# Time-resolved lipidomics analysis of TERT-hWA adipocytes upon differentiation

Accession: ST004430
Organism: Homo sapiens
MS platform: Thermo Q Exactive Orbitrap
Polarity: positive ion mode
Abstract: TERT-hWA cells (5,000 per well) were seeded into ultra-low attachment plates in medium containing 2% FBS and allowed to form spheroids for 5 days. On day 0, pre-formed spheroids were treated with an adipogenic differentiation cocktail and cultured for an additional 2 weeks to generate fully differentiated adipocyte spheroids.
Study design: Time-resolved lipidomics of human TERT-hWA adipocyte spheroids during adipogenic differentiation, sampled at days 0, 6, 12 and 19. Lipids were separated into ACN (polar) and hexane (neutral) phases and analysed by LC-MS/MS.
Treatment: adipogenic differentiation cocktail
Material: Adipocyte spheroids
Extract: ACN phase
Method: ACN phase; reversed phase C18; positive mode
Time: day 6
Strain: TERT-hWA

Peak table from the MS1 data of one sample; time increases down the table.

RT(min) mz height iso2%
0.73 310.2225 2.8e5 -
0.77 352.8975 1.6e7 -
0.77 342.8687 1.4e7 -
0.77 410.8563 1.1e7 -
0.77 420.8852 1.0e7 -
0.77 261.1310 1.0e7 -
0.77 284.9102 1.0e7 -
0.77 402.8246 9.9e6 -
0.77 400.8275 9.3e6 -
0.77 332.8399 8.8e6 -
0.77 362.9264 8.6e6 -
0.77 274.8813 8.5e6 -
0.77 344.8657 8.4e6 -
0.77 334.8369 8.4e6 -
0.77 294.9390 8.2e6 -
0.77 324.8080 7.8e6 -
0.77 412.8533 7.6e6 -
0.77 478.8440 6.3e6 -
0.77 468.8152 6.3e6 -
0.77 460.7832 6.0e6 -
0.77 470.8122 5.8e6 -
0.77 276.8785 5.8e6 -
0.77 430.9141 5.0e6 -
0.77 305.1571 5.0e6 -
0.77 488.8728 4.9e6 -
0.77 354.8944 4.8e6 -
0.77 480.8409 4.5e6 -
0.77 546.8314 4.3e6 -
0.77 536.8026 4.1e6 -
0.77 538.7996 3.6e6 -
0.77 286.9072 3.2e6 -
0.77 422.8820 3.0e6 -
0.77 404.8214 2.9e6 -
0.77 604.7900 2.7e6 -
0.77 606.7869 2.5e6 -
0.77 548.8284 2.4e6 -
0.77 556.8604 2.3e6 -
0.77 349.1833 2.2e6 -
0.77 498.9015 2.2e6 -
0.77 614.8189 2.0e6 -
0.77 490.8696 1.6e6 -
0.77 344.2279 1.3e6 -
0.77 393.2094 1.2e6 -
0.77 388.2542 1.0e6 -
0.77 437.2358 9.7e5 -
0.77 566.8891 8.7e5 -
0.77 432.2806 7.7e5 -
0.77 481.2622 6.6e5 -
0.77 476.3069 6.0e5 -
0.77 262.2014 5.6e5 -
0.77 520.3332 4.0e5 -
0.77 378.9004 3.9e5 -
0.77 284.1842 2.6e5 -
0.77 319.1364 2.4e5 -
0.82 300.2018 1.4e6 -
0.82 289.1259 1.0e6 -
0.82 275.1465 9.3e5 -
0.82 256.1756 7.6e5 -
0.82 259.1153 4.3e5 -
0.82 283.1753 4.1e5 -
0.82 457.2775 2.9e5 -
0.82 363.1626 2.1e5 -
0.82 277.1048 2.0e5 -
0.82 453.3437 1.6e5 -
0.86 261.0750 5.8e6 -
0.86 273.1673 3.7e6 -
0.86 267.1568 2.6e6 -
0.86 269.1361 1.4e6 -
0.86 257.2225 1.3e6 -
0.86 251.1855 1.1e6 -
0.86 255.1569 1.0e6 -
0.86 331.2092 9.6e5 -
0.86 285.1673 8.8e5 -
0.86 257.1361 7.6e5 -
0.86 301.1410 7.0e5 -
0.86 359.1257 5.7e5 -
0.86 286.1266 4.9e5 -
0.86 259.1518 4.4e5 -
0.86 335.1253 4.3e5 -
0.86 309.1673 4.0e5 -
0.86 346.1837 3.9e5 -
0.86 265.1413 3.8e5 -
0.86 251.1256 3.5e5 -
0.86 317.1742 3.1e5 -
0.86 283.1310 3.1e5 -
0.86 255.1206 2.8e5 -
0.86 284.2069 2.5e5 -
0.86 351.0995 2.4e5 -
0.86 253.1411 2.4e5 -
0.86 295.1517 2.3e5 -
0.86 275.1262 1.8e5 -
0.86 289.1413 1.7e5 -
0.86 291.1568 1.7e5 -
0.86 317.1149 1.6e5 -
0.91 299.1103 1.6e6 -
0.91 268.1769 1.4e6 -
0.91 252.2172 3.5e5 -
0.91 277.1284 3.4e5 -
0.91 315.1778 3.2e5 -
0.91 293.1725 2.8e5 -
